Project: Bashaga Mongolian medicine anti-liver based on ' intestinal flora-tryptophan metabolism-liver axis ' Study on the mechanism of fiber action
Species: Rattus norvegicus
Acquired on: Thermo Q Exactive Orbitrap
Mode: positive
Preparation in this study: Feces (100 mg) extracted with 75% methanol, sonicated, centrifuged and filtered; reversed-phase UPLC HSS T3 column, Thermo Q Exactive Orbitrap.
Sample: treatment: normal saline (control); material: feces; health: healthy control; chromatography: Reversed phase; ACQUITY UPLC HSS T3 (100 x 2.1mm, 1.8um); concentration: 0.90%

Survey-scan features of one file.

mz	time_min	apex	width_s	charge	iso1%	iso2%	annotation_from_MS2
600.4684	9.45	8.5e6	9	1	32	6	Polidocanol, C30H62O10 [M+NH4]+
293.2477	9.49	7.6e6	9	1	19	-
556.4423	9.49	4.8e6	11	1	29	-
512.4163	9.53	5.6e6	11	1	30	-
347.2196	9.56	2.5e6	9	-	-	-
300.2900	9.60	2.7e7	9	1	18	-
407.3160	9.60	4.7e6	6	-	-	-	C25H43O4+
424.3642	9.60	3.2e6	11	1	21	-
468.3900	9.60	3.2e6	11	1	29	-
591.3659	9.60	2.9e6	9	-	-	-
337.2739	9.63	6.4e7	9	1	21	-
263.2373	9.63	5.7e7	9	1	18	-	C18H31O+
355.2845	9.63	5.6e7	9	1	23	3
245.2267	9.63	2.0e7	9	1	19	-	C18H29+
226.6192	9.63	6.0e6	6	-	-	-
247.1325	9.63	3.9e6	6	2	36	-
570.4215	9.63	2.5e6	9	-	-	-
227.6169	9.63	2.4e6	6	-	-	-
512.5044	9.70	3.9e6	9	1	35	-
526.3957	9.70	3.5e6	9	1	28	-	C26H56NO9+
439.3576	9.74	7.8e7	9	1	32	-
421.3468	9.74	2.4e7	9	1	30	-
479.3138	9.74	4.2e6	9	1	33	-
506.3935	9.78	9.1e6	9	1	31	-
484.4115	9.78	6.4e6	9	1	27	-
482.3694	9.78	3.6e6	11	1	25	-
279.2321	9.78	3.1e6	11	-	-	-	C18H31O2+
313.2739	9.85	1.3e7	9	1	22	-
281.2478	9.85	9.5e6	9	1	19	-
438.3430	9.85	4.3e6	9	-	-	-
309.2426	9.92	2.3e7	11	1	20	-
331.2246	9.92	1.5e7	11	1	21	-
277.2165	9.92	8.0e6	11	1	20	-	C18H29O2+
139.9881	9.95	2.0e7	80	-	-	-
326.3056	9.95	1.8e7	9	1	21	-
394.3166	9.95	3.7e6	11	1	21	-	C20H44NO6+
112.0184	9.99	1.2e7	62	-	-	-
826.5447	10.03	2.9e6	24	2	88	-
848.5578	10.03	2.8e6	22	2	90	-
804.5314	10.03	2.7e6	24	2	78	-
314.3055	10.03	2.6e6	9	-	-	-
295.2634	10.06	7.1e6	11	1	18	-
131.1627	10.10	7.6e6	52	-	-	-
375.3261	10.21	6.4e6	11	1	27	-
256.2637	10.21	5.6e6	9	-	-	-
393.2999	10.21	3.6e6	11	-	-	-	C24H41O4+
393.3366	10.21	3.1e6	11	1	35	-	C25H45O3+
309.2426	10.24	3.3e6	9	-	-	-
338.3419	10.24	3.3e6	11	1	22	-
120.0259	10.24	2.5e6	49	-	-	-
111.0207	10.28	5.7e7	58	1	1	-
139.9881	10.28	3.9e7	62	1	4	-
181.0147	10.28	8.6e6	66	-	-	-
111.5224	10.28	4.7e6	60	-	-	-
448.2951	10.28	4.4e6	11	1	31	-
207.0177	10.28	4.2e6	62	-	-	-
156.9909	10.28	4.0e6	52	1	6	42
313.2739	10.28	3.9e6	6	-	-	-
146.1178	10.28	3.7e6	41	-	-	-	C7H16NO2+
409.3105	10.28	3.3e6	9	1	32	-	C28H41O2+
423.3624	10.31	4.1e7	9	1	33	6
112.0184	10.31	2.3e7	49	-	-	-
131.5338	10.31	1.2e7	58	-	-	-
567.4049	10.31	1.1e7	9	1	43	-	C36H55O5+
441.3732	10.31	9.6e6	9	1	33	-	C30H49O2+
405.3519	10.31	3.7e6	9	-	-	-
426.3132	10.31	2.8e6	9	1	36	-
540.5356	10.31	2.7e6	11	1	33	-
132.5315	10.35	4.9e6	28	-	-	-
443.3522	10.39	7.3e6	9	1	33	-	C29H47O3+
425.3416	10.39	7.2e6	9	1	32	-	C29H45O2+
311.6793	10.39	5.6e6	9	2	30	-
310.6792	10.39	5.1e6	9	2	37	-
113.0172	10.39	3.2e6	60	-	-	-
110.0206	10.42	2.5e7	64	1	1	1
146.1177	10.42	3.9e6	9	-	-	-	C7H16NO2+
183.0102	10.42	3.3e6	62	-	-	-
481.3658	10.42	3.1e6	34	-	-	-
141.9836	10.46	1.5e7	37	-	-	-
393.3518	10.46	4.6e6	9	1	32	-
453.3343	10.46	2.3e6	24	1	38	-
130.1593	10.49	1.0e8	56	1	9	-
411.3624	10.49	1.4e7	9	1	27	-	C29H47O+
184.9858	10.49	6.9e6	75	-	-	-
416.3651	10.49	4.9e6	21	-	-	-
132.5315	10.49	4.3e6	38	-	-	-
282.2794	10.49	2.5e6	9	-	-	-
337.1675	10.53	7.5e6	9	1	21	36
182.9855	10.53	5.3e6	60	1	5	-
256.2637	10.53	3.7e6	9	-	-	-	C16H34NO+
357.3003	10.56	1.3e7	9	1	18	-
339.2897	10.56	1.1e7	9	1	22	-	C21H40O4 [M+H-H2O]+
311.2583	10.60	1.2e7	9	1	20	-
499.3404	10.60	8.0e6	9	1	31	-
279.2322	10.60	4.5e6	9	1	19	-	C18H31O2+
521.3855	10.60	2.6e6	9	2	54	-
141.9836	10.64	1.2e7	32	-	-	-
499.3719	10.64	5.0e6	9	2	48	-
497.3607	10.64	3.8e6	9	1	32	-
459.3473	10.64	3.5e6	9	1	38	-	C29H47O4+
501.2982	10.64	3.0e6	6	-	-	-
169.9776	10.64	2.8e6	68	-	-	-
415.3574	10.64	2.7e6	21	-	-	-
501.8497	10.64	2.5e6	9	-	-	-
154.9904	10.67	1.1e7	66	-	-	-
270.2794	10.67	7.9e6	9	1	21	-
477.3590	10.67	6.7e6	9	2	53	-
621.4702	10.67	6.2e6	9	-	-	-
479.8367	10.67	4.6e6	9	1	14	-
455.3458	10.71	5.9e6	9	2	53	-
457.8235	10.71	5.1e6	9	2	50	-
892.6571	10.71	2.4e6	9	-	-	-
848.6306	10.74	6.4e6	6	1	46	12	C42H90NO15+
435.8102	10.74	3.0e6	6	2	42	-
297.2790	10.78	7.9e7	9	1	22	2
336.2898	10.78	3.9e7	9	1	21	-	C21H38NO2+
265.2528	10.78	2.1e7	9	1	19	-	C18H34O2 [M+H-H2O]+
804.6041	10.78	8.1e6	11	1	43	11
247.2422	10.78	6.3e6	9	-	-	-	C18H31+
124.0873	10.78	4.5e6	47	1	8	-	C6H10N3+
283.2633	10.78	4.0e6	9	-	-	-
315.2896	10.78	3.8e6	9	-	-	-	C19H39O3+
809.5586	10.78	3.2e6	9	1	49	-
760.5778	10.85	1.1e7	9	1	45	-	C38H82NO13+
584.4010	10.85	3.1e6	6	-	-	-
765.5329	10.85	3.0e6	9	1	42	-
421.3101	10.85	2.4e6	6	-	-	-
716.5516	10.88	1.1e7	9	1	37	-
562.3875	10.88	3.4e6	9	2	77	-
591.4598	10.88	3.0e6	9	1	45	-
413.3416	10.88	2.9e6	13	-	-	-
569.4779	10.88	2.8e6	6	-	-	-
102.0919	10.88	2.7e6	109	1	8	-	C5H12NO+
721.5069	10.88	2.7e6	6	1	38	-
205.0173	10.88	2.5e6	60	-	-	-
672.5255	10.92	1.5e7	9	1	38	10
518.3617	10.92	4.6e6	6	1	24	-
540.3749	10.92	4.1e6	9	2	64	-
520.8394	10.92	3.8e6	6	2	55	-
677.4808	10.92	3.5e6	6	1	31	-
542.8524	10.92	2.8e6	9	2	67	-
628.4995	10.96	1.2e7	9	1	34	8
498.8260	10.96	3.1e6	6	-	-	-
273.2578	10.96	2.9e6	9	-	-	-	C20H33+
633.4545	10.96	2.5e6	9	1	37	-
112.0184	10.99	1.3e7	66	-	-	-
131.1626	10.99	1.1e7	30	-	-	-
584.4735	10.99	8.9e6	11	1	32	-
313.2737	10.99	4.6e6	9	-	-	-
619.4217	10.99	3.7e6	13	2	79	-
335.2558	10.99	3.3e6	9	-	-	-
621.8993	10.99	2.8e6	8	2	68	-
641.4349	10.99	2.6e6	9	2	72	-
411.3624	11.06	1.4e8	8	1	30	4	C29H47O+
393.3519	11.06	2.5e7	8	1	28	-
328.3212	11.06	2.2e7	8	1	22	-
217.1954	11.06	6.8e6	8	1	18	-	C16H25+
577.8734	11.06	6.3e6	10	2	55	-
189.1641	11.06	6.1e6	8	-	-	-	C14H21+
540.4476	11.06	5.7e6	8	1	31	-	C28H62NO8+
496.4214	11.06	5.7e6	6	1	25	-
597.4088	11.06	4.7e6	8	2	62	-
599.8862	11.06	4.2e6	8	2	59	-
177.1641	11.06	3.7e6	8	-	-	-
193.1591	11.06	3.5e6	8	-	-	-
203.1797	11.06	3.3e6	8	-	-	-
842.5838	11.06	3.1e6	6	1	42	-
501.3764	11.06	2.7e6	8	-	-	-
847.5393	11.06	2.5e6	8	-	-	-
615.4599	11.06	2.4e6	8	1	45	-
553.3827	11.10	8.7e6	8	2	63	-
468.3216	11.10	8.7e6	8	1	30	4
555.8604	11.10	8.0e6	8	2	54	-
575.3957	11.10	6.9e6	8	2	60	-
284.2951	11.10	4.5e6	6	-	-	-
452.3950	11.10	3.1e6	8	1	28	-
558.3380	11.10	2.9e6	10	2	69	-
457.3505	11.10	2.6e6	8	1	21	-
798.5574	11.10	2.4e6	8	1	46	-
533.8474	11.13	9.3e6	8	2	60	-
531.3696	11.13	8.7e6	8	2	57	-
446.3394	11.13	5.9e6	6	1	35	-
536.3249	11.13	3.8e6	6	2	59	-
483.3088	11.13	2.8e6	8	-	-	-
308.2950	11.17	8.4e6	8	1	22	-
511.8343	11.17	7.2e6	8	2	58	-
509.3567	11.17	4.5e6	6	2	51	-
397.3833	11.17	3.0e6	28	1	35	-
485.3606	11.20	1.1e7	8	1	35	-
956.6520	11.20	8.6e6	8	1	51	16
961.6074	11.20	6.2e6	8	1	52	-
645.4704	11.20	2.8e6	30	1	44	-
846.6148	11.20	2.5e6	6	-	-	-
912.6255	11.24	9.5e6	8	1	53	16
868.5992	11.24	8.7e6	6	1	45	-
917.5808	11.24	7.8e6	8	1	47	-
873.5547	11.24	6.6e6	6	1	50	14
677.4976	11.24	2.6e6	19	1	43	-
555.3983	11.24	2.6e6	8	2	61	-
556.5304	11.24	2.4e6	17	1	34	-
